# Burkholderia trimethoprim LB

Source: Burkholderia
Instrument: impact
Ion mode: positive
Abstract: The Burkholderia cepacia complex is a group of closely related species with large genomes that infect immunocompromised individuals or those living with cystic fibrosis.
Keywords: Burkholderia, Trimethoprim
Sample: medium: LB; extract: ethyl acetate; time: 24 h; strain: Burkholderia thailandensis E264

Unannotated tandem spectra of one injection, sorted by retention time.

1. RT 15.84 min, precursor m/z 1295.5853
637.3008	12
638.3050	5
639.3098	2
654.3306	1
659.2836	100
659.7842	3
660.2868	34
661.2897	6
677.2985	1
974.4196	1
974.9448	4
975.4520	4
975.9540	2
977.4309	12
977.9329	15
978.4359	7
978.9363	3
1292.5734	5
1293.0818	10
1293.5869	12
1293.9135	3
1295.5815	41

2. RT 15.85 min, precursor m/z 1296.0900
637.3028	7
638.3046	4
639.3074	1
659.2833	100
659.7856	4
660.2863	34
661.2889	7
662.2951	1
677.2935	1
974.9468	2
975.4511	2
975.9560	1
977.4299	14
977.9325	15
978.4329	9
978.9349	3
1292.5707	2
1293.0808	3
1293.5968	5
1294.0974	4
1294.5875	3
1296.0819	28

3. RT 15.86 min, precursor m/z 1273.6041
581.2399	14
582.2428	4
637.3018	100
638.3047	34
639.3090	6
1273.5974	54

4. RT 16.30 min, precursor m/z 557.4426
81.0690	4
85.1007	8
95.0852	5
97.1011	4
109.1002	5
112.0276	36
131.0015	11
197.1293	4
199.1356	3
217.1455	5
223.0481	23
245.1582	73
254.1647	11
323.2248	22
324.2268	6
341.2351	16
341.3032	6
378.2873	100
378.7901	40
379.2903	13
415.2704	21
557.4398	74

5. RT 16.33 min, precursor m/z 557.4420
71.0844	5
85.1002	5
95.0846	4
109.1010	5
112.0279	40
131.0011	13
223.0487	32
245.1588	100
254.1655	12
323.2245	19
341.2365	24
341.3059	6
359.2479	10
378.2880	100
378.7885	56
379.2919	17
415.2708	27
416.2742	5
557.4393	74

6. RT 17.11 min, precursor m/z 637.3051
83.0485	5
147.1157	9
449.1483	44
581.2379	11
637.3016	100

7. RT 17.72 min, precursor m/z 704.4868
81.0692	35
83.0847	31
85.1004	13
95.0851	55
97.1005	25
109.1006	32
111.1161	17
121.1010	25
123.1161	23
135.1169	29
137.1328	15
149.1322	15
237.2216	24
239.2370	13
294.2789	16
311.2583	27
327.2533	12
563.4670	76
563.4984	100
564.4681	25
564.5041	44
704.4806	97

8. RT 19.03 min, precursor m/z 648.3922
115.0871	8
648.3930	100

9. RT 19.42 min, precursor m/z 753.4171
101.0707	10
119.0855	8
120.0886	3
315.1902	3
753.4169	100

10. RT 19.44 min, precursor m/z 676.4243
119.0855	2
263.1280	1
419.1823	3
539.4644	3
541.3453	2
676.4233	100

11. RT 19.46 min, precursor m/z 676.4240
119.0857	1
263.1259	2
419.1825	3
539.4673	3
541.3461	2
676.4236	100

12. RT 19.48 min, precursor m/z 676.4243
211.2058	3
419.1834	3
539.4627	5
676.4233	100

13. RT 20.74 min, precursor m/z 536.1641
73.0459	33
147.0658	55
148.0668	7
149.0455	36
207.0327	9
221.0845	14
225.0440	8
265.0193	6
281.0515	100
282.0519	23
283.0489	12
299.0617	59
300.0626	15
301.0603	7
326.9668	16
344.9771	11
415.0360	10
503.1053	26
504.1069	12
519.1364	14
520.1379	8
536.1638	15

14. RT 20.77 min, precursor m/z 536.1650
73.0461	33
147.0660	56
148.0670	7
149.0452	39
207.0332	8
221.0859	15
223.0642	8
225.0426	7
281.0515	100
282.0529	22
283.0496	9
299.0624	67
300.0629	15
326.9662	16
341.0180	9
344.9767	10
415.0367	7
503.1070	24
504.1099	12
519.1388	14
520.1378	8
536.1641	13
